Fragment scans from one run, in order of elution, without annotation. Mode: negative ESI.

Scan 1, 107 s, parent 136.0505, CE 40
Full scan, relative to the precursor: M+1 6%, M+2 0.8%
(51.309,74); (69.836,79)
(78.072,100); (105.971,80)
(126.677,80)

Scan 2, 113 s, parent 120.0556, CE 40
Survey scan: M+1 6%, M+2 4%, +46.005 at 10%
(71.887,14); (98.874,16)
(104.699,16); (120.056,100)

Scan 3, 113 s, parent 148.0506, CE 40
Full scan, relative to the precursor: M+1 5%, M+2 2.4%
(50.542,86); (75.757,89)
(79.914,91); (95.058,100)

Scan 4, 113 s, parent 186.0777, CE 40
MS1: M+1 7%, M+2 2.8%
(52.097,72); (65.383,62)
(65.396,58); (73.748,58)
(88.384,69); (92.043,67)
(100.566,69); (111.597,66)
(118.292,60); (121.051,100)
(122.517,59); (131.285,56)
(134.783,68); (157.134,83)
(181.564,63)

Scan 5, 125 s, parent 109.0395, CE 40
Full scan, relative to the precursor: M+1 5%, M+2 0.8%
(50.801,76); (68.013,67)
(69.839,100); (80.754,76)
(81.933,63); (88.388,65)
(89.228,66)

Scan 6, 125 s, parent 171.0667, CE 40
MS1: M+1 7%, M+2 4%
(64.674,50); (69.837,49)
(70.700,55); (157.134,68)
(171.067,100)

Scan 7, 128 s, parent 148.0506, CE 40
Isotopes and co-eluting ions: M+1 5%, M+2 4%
(67.029,100); (108.056,62)
(109.040,54); (116.114,47)
(144.077,56)

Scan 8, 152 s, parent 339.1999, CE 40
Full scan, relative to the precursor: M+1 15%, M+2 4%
(61.082,14); (64.978,14)
(80.976,22); (84.871,13)
(216.886,100); (339.200,17)

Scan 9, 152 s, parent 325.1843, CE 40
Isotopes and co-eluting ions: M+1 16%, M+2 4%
(92.018,12); (102.972,14)
(217.094,100); (279.343,18)

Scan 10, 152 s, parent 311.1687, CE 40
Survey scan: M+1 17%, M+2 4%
(65.861,17); (86.137,17)
(93.554,18); (187.095,18)
(217.585,100); (311.167,20)

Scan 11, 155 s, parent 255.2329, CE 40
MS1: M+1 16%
(85.442,27); (110.091,28)
(111.463,28); (217.606,100)
(217.632,72); (226.277,32)

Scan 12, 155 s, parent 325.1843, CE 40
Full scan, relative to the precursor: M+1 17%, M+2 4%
(62.453,11); (63.986,11)
(73.091,12); (81.903,15)
(85.204,13); (86.272,13)
(129.773,13); (147.251,14)
(217.327,100); (315.521,13)

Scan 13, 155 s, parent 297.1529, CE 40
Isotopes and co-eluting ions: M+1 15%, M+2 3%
(66.197,15); (88.896,16)
(99.351,18); (157.135,19)
(168.576,15); (216.651,50)
(216.678,100)

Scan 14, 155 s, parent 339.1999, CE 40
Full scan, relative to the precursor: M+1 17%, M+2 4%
(77.942,81); (83.059,78)
(186.995,90); (270.830,100)

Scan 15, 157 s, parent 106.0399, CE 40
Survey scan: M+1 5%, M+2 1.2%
(64.018,19); (65.013,23)
(70.327,6); (73.860,4)
(78.293,4); (100.565,5)
(106.040,100)

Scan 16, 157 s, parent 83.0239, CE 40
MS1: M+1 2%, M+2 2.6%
(57.789,20); (62.918,21)
(66.938,22); (79.321,24)
(83.024,100)

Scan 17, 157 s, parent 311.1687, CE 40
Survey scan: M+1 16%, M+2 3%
(115.120,13); (127.974,13)
(152.914,13); (157.133,18)
(178.144,12); (187.003,13)
(217.066,100); (220.194,14)
(264.145,13)

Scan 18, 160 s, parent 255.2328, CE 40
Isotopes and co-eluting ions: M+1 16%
(58.066,16); (133.890,21)
(134.355,14); (144.669,14)
(158.459,14); (184.611,14)
(217.566,100)

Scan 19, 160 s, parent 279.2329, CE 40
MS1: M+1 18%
(78.293,19); (95.329,20)
(104.703,24); (156.638,19)
(217.646,100)

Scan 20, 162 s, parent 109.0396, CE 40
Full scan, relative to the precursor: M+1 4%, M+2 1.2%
(58.029,14); (67.029,100)
(82.029,19); (103.026,12)
(109.039,27)

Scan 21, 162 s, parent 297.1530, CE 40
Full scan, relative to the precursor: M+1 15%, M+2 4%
(79.981,99); (158.874,89)
(160.933,100); (205.079,95)
(233.734,91)

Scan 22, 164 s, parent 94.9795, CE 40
(76.969,100); (79.359,4)
(94.979,50)

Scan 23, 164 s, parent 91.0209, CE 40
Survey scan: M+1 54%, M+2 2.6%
(50.002,26); (59.966,17)
(74.990,100); (75.961,9)
(91.021,8)

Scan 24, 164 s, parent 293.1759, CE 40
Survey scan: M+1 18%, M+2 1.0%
(56.836,19); (61.339,24)
(79.226,21); (79.707,25)
(83.897,21); (217.381,65)
(217.407,100)

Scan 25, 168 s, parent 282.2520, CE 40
(59.808,19); (62.678,21)
(72.982,16); (85.304,19)
(96.167,19); (218.359,100)

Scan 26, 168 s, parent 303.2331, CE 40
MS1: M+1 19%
(56.567,14); (63.845,13)
(79.949,14); (217.233,100)

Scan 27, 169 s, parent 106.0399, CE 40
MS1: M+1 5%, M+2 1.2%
(65.013,100); (66.009,12)

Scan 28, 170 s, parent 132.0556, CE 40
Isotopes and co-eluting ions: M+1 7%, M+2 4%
(67.029,86); (91.029,100)
(105.044,31); (132.055,77)

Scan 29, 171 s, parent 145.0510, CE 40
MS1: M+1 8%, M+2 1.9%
(74.896,19); (83.895,18)
(118.040,100); (126.861,19)

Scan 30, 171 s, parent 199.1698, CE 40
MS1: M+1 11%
(50.442,14); (52.647,13)
(65.485,12); (70.653,16)
(72.984,17); (73.825,14)
(99.218,14); (104.188,13)
(115.448,15); (121.072,15)
(199.169,100)

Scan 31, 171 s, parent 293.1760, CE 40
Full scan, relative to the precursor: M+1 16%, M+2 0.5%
(157.136,87); (182.802,79)
(269.206,96); (274.913,100)

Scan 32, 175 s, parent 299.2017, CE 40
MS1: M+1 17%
(53.933,19); (55.146,15)
(81.370,15); (187.001,27)
(217.291,100); (279.337,20)

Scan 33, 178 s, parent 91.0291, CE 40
(50.002,14); (59.966,18)
(69.049,8); (74.990,100)
(91.029,35)

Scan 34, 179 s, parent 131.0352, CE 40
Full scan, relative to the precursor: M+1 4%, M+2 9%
(65.013,43); (89.013,69)
(90.009,19); (131.035,100)

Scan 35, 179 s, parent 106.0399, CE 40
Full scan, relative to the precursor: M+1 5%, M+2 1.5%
(65.013,100); (66.009,8)

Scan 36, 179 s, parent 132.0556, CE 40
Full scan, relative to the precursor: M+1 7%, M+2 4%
(65.013,100); (69.936,33)
(89.108,37); (106.040,40)
(116.023,32)

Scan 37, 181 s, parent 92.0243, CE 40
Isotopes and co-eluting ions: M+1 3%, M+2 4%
(50.471,21); (63.663,21)
(65.013,100); (76.054,22)
(83.243,24); (92.024,34)

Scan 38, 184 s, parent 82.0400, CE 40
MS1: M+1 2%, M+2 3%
(50.611,100); (82.040,87)

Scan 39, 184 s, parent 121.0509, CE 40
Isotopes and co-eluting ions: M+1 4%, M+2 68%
(50.328,50); (53.243,51)
(63.942,48); (71.127,46)
(74.465,48); (95.838,42)
(100.331,50); (109.414,60)
(118.512,49); (121.051,100)

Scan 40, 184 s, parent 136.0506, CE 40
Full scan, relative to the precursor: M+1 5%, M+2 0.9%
(59.914,84); (77.917,88)
(82.024,100); (82.892,88)
(84.900,96); (107.926,79)
(109.125,78); (115.910,76)

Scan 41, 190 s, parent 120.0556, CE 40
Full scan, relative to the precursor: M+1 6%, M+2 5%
(50.003,12); (51.067,9)
(55.988,10); (56.071,10)
(64.954,9); (65.976,9)
(66.948,10); (96.017,9)
(101.951,9); (108.907,10)
(114.854,9); (116.006,11)
(120.056,100)

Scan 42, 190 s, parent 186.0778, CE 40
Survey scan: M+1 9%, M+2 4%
(72.230,38); (74.585,38)
(115.446,48); (121.051,100)
(123.617,49); (157.129,52)

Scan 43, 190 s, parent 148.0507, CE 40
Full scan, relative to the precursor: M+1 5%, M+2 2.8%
(53.928,69); (57.927,71)
(75.980,69); (101.133,78)
(132.140,81); (133.888,100)
(148.051,97)

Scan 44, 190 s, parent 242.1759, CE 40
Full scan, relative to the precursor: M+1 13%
(78.294,24); (92.378,19)
(100.563,24); (111.409,24)
(132.704,21); (147.871,20)
(218.502,100); (226.285,29)

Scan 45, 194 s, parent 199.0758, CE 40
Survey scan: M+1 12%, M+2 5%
(59.051,11); (93.034,92)
(127.110,13); (199.076,100)

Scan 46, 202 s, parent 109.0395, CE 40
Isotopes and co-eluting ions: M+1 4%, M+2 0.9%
(62.639,97); (68.013,97)
(83.032,97); (84.712,94)
(98.944,100); (101.535,94)

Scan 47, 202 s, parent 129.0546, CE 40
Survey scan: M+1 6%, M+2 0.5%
(59.788,33); (101.931,34)
(129.055,100)

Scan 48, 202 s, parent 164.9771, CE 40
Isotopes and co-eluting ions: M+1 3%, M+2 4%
(78.958,100); (133.891,8)
(157.132,7); (164.977,32)

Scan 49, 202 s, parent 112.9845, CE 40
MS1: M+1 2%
(68.995,100)

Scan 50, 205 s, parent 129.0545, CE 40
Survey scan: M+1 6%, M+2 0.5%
(50.872,85); (52.203,78)
(74.719,100); (88.389,98)
(106.513,83); (109.421,76)
(109.430,89); (109.439,93)
(111.005,85); (120.026,86)
(126.847,86)

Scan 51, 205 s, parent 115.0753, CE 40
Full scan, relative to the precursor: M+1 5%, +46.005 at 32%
(52.067,68); (68.995,100)
(88.384,65); (95.723,59)

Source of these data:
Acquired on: Thermo Q Exactive Orbitrap
Study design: Cell culture medium (DMEM with 10% fetal bovine serum) was treated with or without hydrogen peroxide to find catabolic products of tryptophan. The metabolomes of treated and untreated medium were compared by untargeted LC-MS.
Preparation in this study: DMEM plus 10% FBS, with or without 0.2 mM hydrogen peroxide for 30 min, frozen, extracted with methanol plus amino acid internal standards, dried, reconstituted. ZIC-pHILIC column, Q Exactive Orbitrap.
Run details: material: DMEM with 10% fetal bovine serum; treatment: untreated; run type: medium control; chromatography: HILIC; SeQuant ZIC-pHILIC 5um polymer, 150x2.1mm
Title: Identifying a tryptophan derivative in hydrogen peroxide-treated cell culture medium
